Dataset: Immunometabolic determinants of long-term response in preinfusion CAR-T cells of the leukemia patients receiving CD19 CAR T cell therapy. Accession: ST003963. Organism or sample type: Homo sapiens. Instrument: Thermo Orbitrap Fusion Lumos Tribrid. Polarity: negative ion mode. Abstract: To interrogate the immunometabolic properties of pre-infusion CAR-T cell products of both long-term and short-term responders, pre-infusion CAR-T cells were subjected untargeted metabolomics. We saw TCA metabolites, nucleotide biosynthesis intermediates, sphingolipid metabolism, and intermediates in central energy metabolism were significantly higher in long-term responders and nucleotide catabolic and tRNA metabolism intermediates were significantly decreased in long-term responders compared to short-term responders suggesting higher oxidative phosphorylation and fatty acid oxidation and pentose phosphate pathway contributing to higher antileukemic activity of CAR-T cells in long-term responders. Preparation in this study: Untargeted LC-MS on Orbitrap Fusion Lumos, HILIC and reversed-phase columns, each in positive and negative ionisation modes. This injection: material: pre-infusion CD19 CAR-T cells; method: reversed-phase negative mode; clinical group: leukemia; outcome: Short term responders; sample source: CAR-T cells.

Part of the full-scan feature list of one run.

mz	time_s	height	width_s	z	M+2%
106.0412	331	8.6e4	59	-	-
109.0409	332	9.5e4	65	-	-
126.9052	335	2.0e5	25	-	-
165.0753	336	1.9e5	3	1	-
275.0732	336	1.4e5	3	1	-
179.0352	337	1.2e5	6	-	-
135.0450	337	5.8e4	23	-	-
261.1345	338	9.5e4	3	-	-
200.1308	340	6.8e4	3	-	-
313.0809	340	1.5e5	3	1	-
202.0581	340	1.2e5	16	-	-
257.8194	340	7.3e4	139	-	-
255.8224	340	7.1e4	139	-	-
229.1083	340	5.7e4	3	-	-
201.6864	340	5.3e4	12	-	-
207.0116	342	2.0e5	3	1	-
127.0766	342	1.7e5	5	1	-
202.4753	342	6.4e4	5	-	-
231.1239	342	6.2e4	3	-	-
202.0962	343	9.9e4	12	-	-
151.0711	344	4.1e5	168	-	-
353.0493	346	2.0e5	3	1	-
201.6834	346	7.8e4	7	-	-
225.8975	347	7.9e4	138	-	-
145.0873	348	5.3e4	12	-	-
226.9951	349	1.5e5	49	-	-
168.9897	349	7.5e4	34	-	-
199.0989	350	1.3e5	6	1	-
155.1080	350	6.3e4	4	-	-
173.0822	350	2.5e5	5	1	-
153.0308	350	6.6e4	12	-	-
207.9307	352	1.7e5	131	-	-
209.0793	353	1.5e5	3	-	-
125.0974	353	8.4e4	3	-	-
202.0453	353	5.4e4	5	-	-
189.1136	354	1.2e5	3	-	-
162.9991	354	8.0e4	37	-	-
228.9941	355	1.6e5	40	-	-
202.0499	356	5.4e4	11	-	-
145.9311	358	1.7e5	137	-	-
229.1084	359	8.0e4	3	-	-
174.9992	360	5.4e4	51	-	-
202.0551	361	9.2e4	5	-	-
221.0821	361	9.1e4	3	-	-
193.0511	361	6.6e4	5	-	-
223.0285	362	1.2e5	3	-	-
165.0308	363	5.6e4	10	-	-
808.3129	363	5.1e4	7	-	-
227.0927	365	4.0e5	3	1	-
202.0519	365	7.0e4	3	-	-
139.1131	365	5.2e4	3	-	-
214.1450	365	2.2e5	3	-	-
243.1241	365	7.0e4	3	-	-
245.1397	366	6.6e4	3	-	-
202.4746	367	8.5e4	15	-	-
182.0097	367	6.8e4	11	-	-
202.0580	367	2.2e5	14	-	-
145.0873	370	1.7e5	5	-	-
202.0471	371	1.0e5	14	-	-
202.0544	371	1.0e5	8	-	-
259.0014	373	2.8e5	38	1	-
202.0610	374	3.0e5	10	-	-
249.0324	374	5.7e4	3	-	-
242.9436	375	5.1e4	105	-	-
137.0247	377	1.3e5	9	1	-
315.1453	377	7.1e4	6	-	-
223.0285	378	1.3e5	3	-	-
196.0259	378	6.0e4	5	-	-
206.9879	378	1.2e5	14	-	-
371.0310	378	5.4e4	2	-	-
201.6823	379	9.8e4	4	-	-
223.0954	379	8.3e4	3	-	-
185.0822	380	7.4e4	9	-	-
139.0233	380	5.4e4	12	-	-
219.8458	381	6.2e4	126	-	-
188.9981	382	9.5e4	150	-	-
514.2849	382	9.3e4	3	1	-
202.0550	382	1.2e5	9	-	-
196.9856	383	6.2e4	33	-	-
202.0485	383	5.6e4	5	-	-
174.9564	383	3.8e5	159	-	-
202.0425	383	5.1e4	5	-	-
202.0900	385	3.5e5	45	-	-
168.0305	385	6.5e4	10	-	-
193.0100	386	6.3e4	29	-	-
180.9898	386	2.4e5	25	-	-
210.9999	386	1.8e5	25	1	-
159.1030	386	5.8e4	5	-	-
180.9737	386	5.8e4	110	-	-
244.9857	387	1.4e5	25	-	-
201.6853	387	1.3e5	14	-	-
299.0267	389	9.0e4	3	-	-
259.1554	389	6.7e4	3	-	-
257.1397	389	5.9e4	4	-	-
192.9900	390	3.2e5	26	1	-
202.1024	390	1.2e5	17	-	-
345.1558	390	7.6e4	4	-	-
129.9760	391	6.8e4	124	-	-
248.9607	393	7.2e4	125	-	-
202.0519	395	1.3e5	3	-	-
207.0659	395	5.8e4	3	-	-
202.0612	396	2.6e5	21	-	-
223.0200	397	8.3e4	71	-	-
808.3118	397	7.1e4	4	-	-
207.0051	398	7.1e4	41	-	-
201.0002	398	6.9e4	72	-	-
202.0485	399	1.0e5	5	-	-
164.9972	401	1.1e5	62	-	-
202.4761	401	1.2e5	6	-	-
146.9662	402	2.7e5	135	-	-
202.0550	403	1.4e5	6	-	-
201.9988	403	6.0e4	6	-	-
173.1186	403	8.8e4	4	-	-
142.9928	404	7.2e4	134	-	-
237.1110	404	7.0e4	3	-	-
228.9909	405	4.2e5	14	1	-
112.9995	405	2.0e5	170	-	-
231.0065	405	1.6e5	13	-	-
160.8424	405	8.7e4	173	-	-
152.0356	405	3.0e5	4	1	-
208.9840	405	1.8e5	14	-	-
183.0050	405	7.9e4	8	-	-
211.0977	406	8.2e4	7	-	-
167.1080	406	7.7e4	3	-	-
236.0966	406	7.2e4	3	-	-
162.8395	406	8.1e4	167	-	-
202.0448	407	8.4e4	6	-	-
159.1030	407	1.1e5	4	-	-
417.2134	408	6.1e4	4	-	-
176.9982	409	2.0e5	15	-	-
294.0657	409	6.9e4	3	-	-
213.0152	411	1.4e5	6	-	-
357.0620	411	7.8e4	3	-	-
273.1712	411	6.1e4	3	-	-
202.0575	411	2.2e5	7	-	-
201.6859	411	1.3e5	8	-	-
202.1056	411	8.0e4	8	-	-
132.9910	411	7.5e4	27	-	-
216.9931	412	7.5e4	11	-	-
305.0234	412	1.9e5	84	-	-
250.9952	412	1.6e5	98	-	-
202.4758	412	1.4e5	8	-	-
310.1639	412	6.1e4	3	-	-
152.9972	414	2.7e5	11	-	-
224.9794	414	6.3e4	8	-	-
202.0609	415	3.6e5	9	-	-
201.6836	415	1.3e5	10	-	-
202.1120	415	6.0e4	16	-	-
158.9789	416	8.7e4	147	-	-
245.0036	417	1.8e5	63	-	-
514.2846	417	1.1e5	3	1	-
224.9965	418	2.0e5	37	-	-
205.0087	419	1.6e5	43	-	-
808.3120	419	8.0e4	17	-	-
173.1187	420	9.2e4	7	-	-
309.1020	420	5.4e4	3	-	-
241.0106	420	1.9e5	40	-	-
287.0328	421	7.3e4	76	-	-
431.2293	421	1.2e5	3	-	-
315.0277	421	8.4e4	63	-	-
209.0033	422	1.8e5	42	-	-
808.2854	422	5.5e4	5	-	-
276.9921	422	3.0e5	40	-	-
190.9941	422	1.1e5	16	-	-
145.0085	422	1.0e5	5	-	-
191.0137	422	6.1e4	67	-	-
202.1134	423	6.1e4	11	-	-
202.0277	423	5.4e4	5	-	-
201.9995	424	6.9e4	16	-	-
195.0079	424	5.6e4	23	-	-
223.0002	425	3.3e5	25	1	-
170.9879	425	2.1e5	35	-	-
116.9960	425	1.3e5	56	-	-
185.0034	425	1.1e5	28	-	-
168.9899	425	6.1e4	5	-	-
174.9993	426	1.7e5	5	-	-
179.0717	426	8.6e4	5	-	-
251.1270	426	6.4e4	2	-	-
201.6855	428	2.1e5	9	-	-
202.0440	428	1.3e5	16	-	-
808.2847	428	5.6e4	2	-	-
154.9929	429	1.5e5	34	-	-
233.0046	429	9.9e4	95	-	-
202.0553	429	2.9e5	8	-	-
201.9988	430	7.4e4	4	-	-
274.9764	430	6.3e4	7	-	-
227.0132	430	5.9e4	71	-	-
230.9875	431	2.2e5	27	-	-
201.6816	431	1.5e5	5	-	-
234.9838	431	8.1e4	15	-	-
218.9888	432	4.0e5	6	-	-
238.9951	432	3.4e5	12	-	-
197.0217	432	1.7e5	4	-	-
198.9839	432	1.1e5	11	-	-
260.9976	432	2.4e5	19	-	-
220.9846	433	3.2e5	12	-	-
287.2230	433	9.4e4	10	-	-
265.0107	433	1.5e5	65	-	-
255.0265	433	9.1e4	38	-	-
180.9926	433	5.4e4	10	-	-
